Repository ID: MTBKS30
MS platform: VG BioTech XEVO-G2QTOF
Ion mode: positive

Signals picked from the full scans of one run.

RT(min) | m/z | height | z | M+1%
4.36 | 191.142 | 1.7e3 | - | -
4.38 | 209.152 | 8.9e2 | 1 | 18
4.38 | 169.976 | 4.1e2 | - | -
4.42 | 649.207 | 7.1e2 | 1 | 56
4.42 | 648.213 | 3.0e3 | 1 | 35
4.44 | 609.164 | 5.8e2 | - | -
4.49 | 433.113 | 5.2e3 | - | -
4.49 | 834.275 | 2.9e3 | 1 | 43
4.49 | 271.063 | 5.0e2 | 1 | 19
4.50 | 834.302 | 5.9e2 | - | -
4.51 | 630.201 | 6.6e2 | - | -
4.52 | 416.263 | 5.3e2 | - | -
4.53 | 133.101 | 1.5e3 | - | -
4.53 | 191.142 | 3.0e3 | 1 | 18
4.53 | 777.257 | 1.5e3 | - | -
4.53 | 137.096 | 6.5e2 | - | -
4.53 | 409.152 | 4.1e2 | - | -
4.58 | 463.124 | 3.4e3 | - | -
4.64 | 648.211 | 8.4e2 | 1 | 27
4.64 | 243.088 | 4.0e2 | - | -
4.65 | 630.200 | 8.1e2 | 1 | 28
4.65 | 632.215 | 3.9e3 | 1 | 34
4.66 | 777.248 | 6.1e2 | - | -
4.67 | 449.107 | 1.3e3 | - | -
4.71 | 110.019 | 4.4e2 | - | -
4.73 | 630.218 | 3.7e2 | - | -
4.75 | 632.215 | 6.2e2 | - | -
4.76 | 818.281 | 2.9e3 | 1 | 36
4.77 | 648.212 | 8.5e3 | 1 | 31
4.77 | 819.302 | 6.1e2 | - | -
4.81 | 761.263 | 2.6e3 | 1 | 46
4.82 | 834.276 | 1.0e4 | 1 | 39
4.84 | 820.287 | 3.9e2 | - | -
4.87 | 648.210 | 5.5e3 | 1 | 37
4.88 | 777.253 | 5.4e3 | 1 | 37
4.95 | 835.279 | 7.2e2 | 1 | 41
4.96 | 834.260 | 8.3e2 | - | -
4.97 | 834.290 | 1.2e3 | 1 | 55
5.00 | 130.966 | 5.3e2 | - | -
5.00 | 112.018 | 4.6e2 | - | -
5.00 | 169.977 | 4.3e2 | - | -
5.01 | 110.020 | 6.0e2 | - | -
5.01 | 834.268 | 4.4e2 | - | -
5.02 | 834.283 | 4.2e2 | - | -
5.03 | 111.020 | 8.8e2 | - | -
5.07 | 607.148 | 1.0e4 | 1 | 32
5.07 | 527.192 | 7.0e3 | 1 | 35
5.07 | 625.160 | 4.7e3 | 1 | 27
5.07 | 545.208 | 1.0e3 | - | -
5.07 | 510.192 | 7.9e2 | - | -
5.07 | 510.173 | 5.0e2 | - | -
5.12 | 633.222 | 1.5e3 | - | -
5.17 | 818.279 | 3.2e3 | 1 | 23
5.17 | 491.172 | 1.8e3 | 1 | 27
5.17 | 481.187 | 1.2e3 | - | -
5.17 | 648.173 | 9.6e2 | 1 | 49
5.17 | 589.131 | 4.3e2 | 1 | 59
5.19 | 563.195 | 4.4e3 | 1 | 26
5.19 | 510.186 | 1.7e3 | - | -
5.19 | 564.196 | 1.4e3 | 1 | 26
5.19 | 589.141 | 8.2e2 | 1 | 31
5.19 | 361.090 | 6.5e2 | - | -
5.19 | 642.177 | 3.9e2 | 1 | 38
5.25 | 112.017 | 4.5e2 | - | -
5.25 | 130.966 | 4.0e2 | - | -
5.25 | 761.260 | 6.5e3 | - | -
5.25 | 509.181 | 5.9e3 | - | -
5.26 | 763.248 | 4.2e2 | - | -
5.27 | 818.294 | 1.2e3 | - | -
5.29 | 819.283 | 7.8e2 | - | -
5.30 | 747.128 | 4.1e2 | - | -
5.31 | 1137.389 | 8.5e2 | - | -
5.33 | 591.154 | 2.3e4 | 1 | 32
5.33 | 609.165 | 6.9e3 | 1 | 25
5.33 | 511.197 | 4.2e3 | 1 | 22
5.33 | 493.186 | 3.3e3 | 1 | 30
5.33 | 1137.357 | 1.9e3 | 1 | 65
5.33 | 483.200 | 1.2e3 | - | -
5.33 | 529.214 | 4.3e2 | - | -
5.34 | 483.205 | 1.4e3 | - | -
5.39 | 592.143 | 5.8e2 | - | -
5.42 | 565.212 | 3.9e3 | 1 | 28
5.43 | 155.107 | 3.8e2 | - | -
5.45 | 309.016 | 4.0e2 | - | -
5.46 | 466.265 | 4.8e3 | 1 | 20
5.46 | 487.196 | 2.7e3 | 1 | 19
5.46 | 295.103 | 9.2e2 | - | -
5.46 | 137.132 | 8.9e2 | 1 | 9
5.46 | 366.026 | 4.2e2 | - | -
5.47 | 467.263 | 6.2e2 | - | -
5.47 | 494.297 | 1.1e3 | 1 | 23
5.47 | 259.082 | 4.2e2 | - | -
5.47 | 555.139 | 3.9e2 | - | -
5.53 | 625.161 | 1.4e4 | 1 | 32
5.53 | 545.203 | 6.9e3 | 1 | 32
5.53 | 1250.308 | 1.0e3 | - | -
5.53 | 1169.349 | 9.9e2 | - | -
5.53 | 499.206 | 4.7e2 | - | -
5.53 | 568.218 | 3.8e2 | - | -
5.55 | 527.193 | 2.6e4 | 1 | 33
5.55 | 509.183 | 2.9e3 | 1 | 25
5.55 | 1153.343 | 5.8e2 | - | -
5.55 | 1250.332 | 4.2e2 | - | -
5.55 | 667.196 | 3.8e2 | - | -
5.56 | 627.176 | 6.6e2 | - | -
5.56 | 763.136 | 4.9e2 | - | -
5.59 | 607.150 | 1.5e3 | 1 | 36
5.62 | 674.233 | 3.8e2 | - | -
5.64 | 588.260 | 1.3e3 | 1 | 26
5.67 | 1289.824 | 4.3e2 | 1 | 37
5.67 | 110.019 | 4.0e2 | - | -
5.69 | 544.230 | 3.9e2 | - | -
5.69 | 509.181 | 4.0e3 | 1 | 27
5.69 | 565.150 | 5.3e2 | - | -
5.69 | 544.217 | 4.6e2 | - | -
5.70 | 491.169 | 7.9e2 | - | -
5.70 | 636.335 | 3.8e2 | - | -
5.70 | 565.138 | 3.7e2 | - | -
5.71 | 636.312 | 4.4e2 | - | -
5.72 | 529.207 | 3.0e3 | 1 | 28
5.72 | 511.196 | 1.5e3 | 1 | 29
5.72 | 636.326 | 6.5e2 | 1 | 29
5.73 | 530.208 | 6.3e2 | 1 | 39
5.75 | 112.017 | 5.1e2 | - | -
5.75 | 530.214 | 4.5e2 | - | -
5.75 | 503.206 | 1.3e3 | 1 | 34
5.75 | 690.216 | 4.0e2 | - | -
5.76 | 503.214 | 1.3e3 | 1 | 36
5.77 | 547.203 | 4.9e2 | - | -
5.77 | 1107.741 | 4.0e2 | - | -
5.77 | 1108.023 | 4.9e2 | - | -
5.78 | 597.207 | 8.9e2 | - | -
5.78 | 158.961 | 8.5e2 | - | -
5.79 | 969.525 | 3.7e2 | - | -
5.79 | 597.201 | 1.2e3 | 1 | 28
5.79 | 598.195 | 4.8e2 | - | -
5.81 | 111.020 | 1.1e3 | - | -
5.81 | 969.412 | 3.7e2 | - | -
5.87 | 650.190 | 1.4e3 | 1 | 25
5.87 | 1120.363 | 1.2e3 | 1 | 35
5.87 | 1217.320 | 4.8e2 | 1 | 84
5.89 | 609.165 | 3.4e4 | 1 | 32
5.89 | 483.201 | 1.6e4 | 1 | 30
5.89 | 1137.364 | 9.1e3 | 1 | 60
5.89 | 511.196 | 5.2e3 | 1 | 31
5.89 | 529.208 | 3.6e3 | 1 | 20
5.89 | 747.138 | 5.3e2 | 1 | 40
5.89 | 1021.397 | 3.9e2 | 1 | 67
5.91 | 512.199 | 1.1e3 | 1 | 21
5.97 | 601.292 | 4.1e2 | - | -
5.97 | 600.299 | 1.3e3 | - | -
6.02 | 544.218 | 1.5e3 | - | -
6.02 | 1082.878 | 4.4e2 | - | -
6.02 | 483.211 | 4.1e2 | - | -
6.02 | 572.247 | 4.0e2 | - | -
6.02 | 509.180 | 3.2e3 | - | -
6.03 | 491.169 | 8.6e2 | - | -
6.03 | 565.149 | 5.9e2 | 1 | 32
6.04 | 1082.598 | 4.9e2 | - | -
6.04 | 1082.461 | 4.1e2 | - | -
6.05 | 544.214 | 8.3e2 | 1 | 41
6.05 | 193.121 | 4.8e2 | - | -
6.06 | 133.101 | 4.0e2 | - | -
6.06 | 1082.616 | 3.7e2 | - | -
6.06 | 211.133 | 1.2e3 | - | -
6.06 | 563.197 | 6.7e2 | - | -
6.08 | 1083.032 | 4.2e2 | - | -
6.09 | 1082.750 | 5.0e2 | - | -
6.09 | 110.021 | 4.6e2 | - | -
6.11 | 1082.319 | 3.8e2 | - | -
6.11 | 158.961 | 9.0e2 | - | -
6.14 | 1082.456 | 4.0e2 | - | -
6.15 | 169.976 | 4.1e2 | - | -
6.19 | 112.019 | 5.7e2 | - | -
6.20 | 226.182 | 4.2e2 | - | -
6.25 | 674.228 | 1.1e3 | 1 | 26
6.26 | 153.128 | 3.7e2 | - | -
6.27 | 1105.889 | 4.5e2 | - | -
6.28 | 600.297 | 5.4e2 | 1 | 36
6.29 | 110.019 | 5.1e2 | - | -
6.30 | 707.363 | 1.5e3 | 1 | 48
6.33 | 219.174 | 6.1e2 | - | -
6.33 | 153.126 | 4.2e2 | - | -
6.34 | 509.181 | 1.6e3 | 1 | 26
6.35 | 523.193 | 4.0e2 | - | -
6.38 | 293.208 | 4.0e2 | - | -
6.40 | 155.106 | 3.8e2 | - | -
6.40 | 521.197 | 3.8e2 | - | -
6.41 | 465.227 | 1.2e3 | 1 | 35
6.43 | 110.017 | 3.7e2 | - | -
6.43 | 674.235 | 4.0e2 | - | -
6.43 | 565.208 | 5.4e2 | - | -
6.47 | 153.128 | 5.3e2 | - | -
6.47 | 709.382 | 4.5e2 | 1 | 38
6.47 | 529.190 | 7.9e2 | - | -
6.62 | 527.192 | 1.3e4 | 1 | 34
6.62 | 493.186 | 9.8e3 | 1 | 31
6.62 | 549.151 | 8.8e2 | - | -
6.62 | 333.089 | 6.8e2 | - | -
6.62 | 325.089 | 5.8e2 | - | -
